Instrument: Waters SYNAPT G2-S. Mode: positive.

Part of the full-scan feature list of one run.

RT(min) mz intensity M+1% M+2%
0.57 269.080 1.0e4 - -
0.57 287.090 6.9e3 - -
0.57 663.450 5.6e3 54 -
0.59 271.059 3.4e5 12 -
0.59 339.052 4.4e4 13 -
0.59 139.039 5.0e3 - -
0.59 232.135 4.8e3 - -
0.59 203.000 4.2e3 - -
0.59 209.153 4.1e3 - -
0.59 229.016 3.9e3 - -
0.59 237.148 3.4e3 - -
0.59 373.105 3.1e3 - -
0.59 758.219 2.5e3 - -
0.61 216.138 1.5e5 - -
0.61 313.070 1.1e5 - -
0.61 323.057 6.1e4 - -
0.61 285.075 4.4e4 14 -
0.61 202.122 3.8e4 - -
0.61 174.091 6.3e3 13 -
0.61 173.083 5.1e3 - -
0.61 225.053 5.0e3 - -
0.61 172.076 4.9e3 - -
0.61 145.088 4.3e3 - -
0.61 167.106 4.0e3 - -
0.61 149.060 3.4e3 - -
0.61 186.091 3.4e3 - -
0.61 137.060 3.1e3 - -
0.61 315.077 2.8e3 - -
0.61 188.107 2.8e3 - -
0.63 255.065 5.4e5 12 -
0.63 123.044 3.1e4 6 -
0.63 243.101 2.8e4 - -
0.63 190.122 2.4e4 - -
0.63 144.084 1.9e4 - -
0.63 211.169 1.6e4 - -
0.63 107.049 9.1e3 - -
0.63 133.065 8.8e3 - -
0.63 409.021 7.9e3 - -
0.63 119.086 4.5e3 10 -
0.63 271.082 4.1e3 - -
0.63 107.086 2.9e3 - -
0.63 199.075 2.8e3 - -
0.63 227.070 2.7e3 - -
0.63 125.096 2.5e3 - -
0.64 234.148 1.1e5 12 -
0.64 175.148 1.6e4 - -
0.64 287.054 1.4e4 12 -
0.64 193.158 1.4e4 - -
0.64 121.101 1.2e4 9 -
0.64 203.118 7.9e3 - -
0.64 251.161 7.6e3 - -
0.64 367.010 6.2e3 - -
0.64 105.070 4.4e3 - -
0.64 176.107 3.8e3 - -
0.64 146.060 3.3e3 - -
0.64 191.142 3.2e3 - -
0.64 192.138 2.9e3 - -
0.64 173.132 2.9e3 - -
0.64 148.075 2.3e3 - -
0.66 351.016 5.3e4 12 3
0.66 257.080 7.8e3 20 -
0.66 164.070 7.3e3 12 -
0.66 353.030 7.0e3 - -
0.66 449.251 3.2e3 - -
0.66 176.070 3.1e3 - -
0.66 369.026 2.5e3 - -
0.66 355.047 2.4e3 - -
0.68 191.118 2.0e4 - -
0.68 337.036 9.0e3 17 -
0.68 132.045 4.8e3 - -
0.68 259.096 4.3e3 - -
0.69 134.060 5.7e5 - -
0.69 106.065 3.4e4 - -
0.69 301.070 8.9e3 17 -
0.69 118.065 6.6e3 - -
0.69 110.060 6.4e3 - -
0.69 116.050 5.8e3 - -
0.69 133.052 3.4e3 - -
0.71 162.055 2.9e4 11 -
0.71 285.075 2.5e4 - -
0.71 196.097 3.7e3 - -
0.71 177.102 3.4e3 - -
0.71 242.011 3.3e3 - -
0.71 186.112 3.1e3 - -
0.71 166.086 3.0e3 - -
0.71 225.160 2.9e3 - -
0.73 122.060 6.5e4 - -
0.73 202.017 5.3e4 - -
0.73 209.128 1.3e4 - -
0.73 348.183 4.8e3 - -
0.73 140.071 4.3e3 - -
0.73 179.143 3.9e3 - -
0.73 162.091 3.9e3 - -
0.73 277.216 3.6e3 - -
0.73 330.173 3.4e3 - -
0.73 146.060 3.2e3 - -
0.73 165.127 2.9e3 - -
0.73 279.231 2.8e3 - -
0.73 177.163 2.8e3 - -
0.75 410.179 6.1e4 21 6
0.75 298.096 3.4e4 14 -
0.75 344.151 3.2e4 - -
0.75 300.216 3.2e4 20 -
0.75 136.062 2.2e4 - -
0.75 234.148 2.2e4 - -
0.75 417.116 1.3e4 23 -
0.75 298.200 1.1e4 30 -
0.75 166.050 1.1e4 - -
0.75 360.146 9.7e3 - -
0.75 133.086 9.0e3 - -
0.75 237.148 8.5e3 - -
0.75 175.126 8.4e3 - -
0.75 283.174 7.6e3 - -
0.75 220.063 7.3e3 - -
0.75 174.091 7.1e3 - -
0.75 281.106 6.8e3 - -
0.75 219.137 6.8e3 - -
0.75 198.123 6.5e3 - -
0.75 126.022 6.2e3 - -
0.75 349.183 6.1e3 - -
0.75 358.257 5.8e3 - -
0.75 151.112 5.8e3 - -
0.75 356.242 5.7e3 - -
0.75 268.153 5.5e3 - -
0.75 305.155 5.4e3 - -
0.75 149.096 5.2e3 - -
0.75 342.136 5.1e3 - -
0.75 133.101 4.8e3 - -
0.75 365.156 4.8e3 - -
0.75 185.080 4.8e3 - -
0.75 237.123 4.8e3 - -
0.75 238.144 4.7e3 - -
0.75 191.106 4.6e3 - -
0.75 372.232 4.4e3 - -
0.75 177.127 4.4e3 - -
0.75 235.132 4.3e3 - -
0.75 263.164 4.3e3 - -
0.75 231.139 4.3e3 - -
0.75 135.117 4.3e3 - -
0.75 184.060 4.2e3 - -
0.75 265.154 4.1e3 - -
0.75 316.121 4.1e3 - -
0.75 409.182 4.1e3 - -
0.75 205.122 4.0e3 - -
0.75 163.112 4.0e3 - -
0.75 226.143 4.0e3 - -
0.75 145.101 3.9e3 - -
0.75 179.106 3.8e3 - -
0.75 147.117 3.8e3 - -
0.75 180.113 3.7e3 - -
0.75 135.081 3.7e3 - -
0.75 197.129 3.6e3 - -
0.75 153.055 3.5e3 - -
0.75 221.153 3.5e3 - -
0.75 217.122 3.5e3 - -
0.75 123.117 3.3e3 - -
0.75 137.096 3.3e3 - -
0.75 242.175 3.3e3 - -
0.75 109.101 3.2e3 - -
0.75 211.108 3.2e3 - -
0.75 181.086 3.2e3 - -
0.75 148.039 3.1e3 - -
0.75 241.143 3.1e3 - -
0.75 107.086 3.0e3 - -
0.75 313.070 3.0e3 - -
0.75 216.138 3.0e3 - -
0.75 233.153 2.9e3 - -
0.75 326.196 2.8e3 - -
0.75 131.086 2.8e3 - -
0.75 250.143 2.8e3 - -
0.75 235.168 2.8e3 - -
0.75 159.117 2.8e3 - -
0.75 170.081 2.7e3 - -
0.75 178.087 2.7e3 - -
0.75 207.137 2.7e3 - -
0.75 265.179 2.7e3 - -
0.75 227.140 2.7e3 - -
0.75 121.065 2.7e3 - -
0.75 247.133 2.7e3 - -
0.75 262.111 2.7e3 - -
0.75 245.153 2.7e3 - -
0.75 161.132 2.6e3 - -
0.75 362.161 2.6e3 - -
0.75 229.123 2.6e3 - -
0.75 279.171 2.6e3 - -
0.75 203.143 2.6e3 - -
0.75 228.159 2.6e3 - -
0.75 168.079 2.5e3 - -
0.75 207.101 2.5e3 - -
0.75 189.090 2.5e3 - -
0.75 292.155 2.5e3 - -
0.75 276.124 2.4e3 - -
0.75 205.158 2.4e3 - -
0.75 254.175 2.4e3 - -
0.75 165.091 2.4e3 - -
0.75 187.147 2.4e3 - -
0.75 223.132 2.4e3 - -
0.75 175.112 2.4e3 - -
0.75 193.122 2.4e3 - -
0.75 161.096 2.3e3 - -
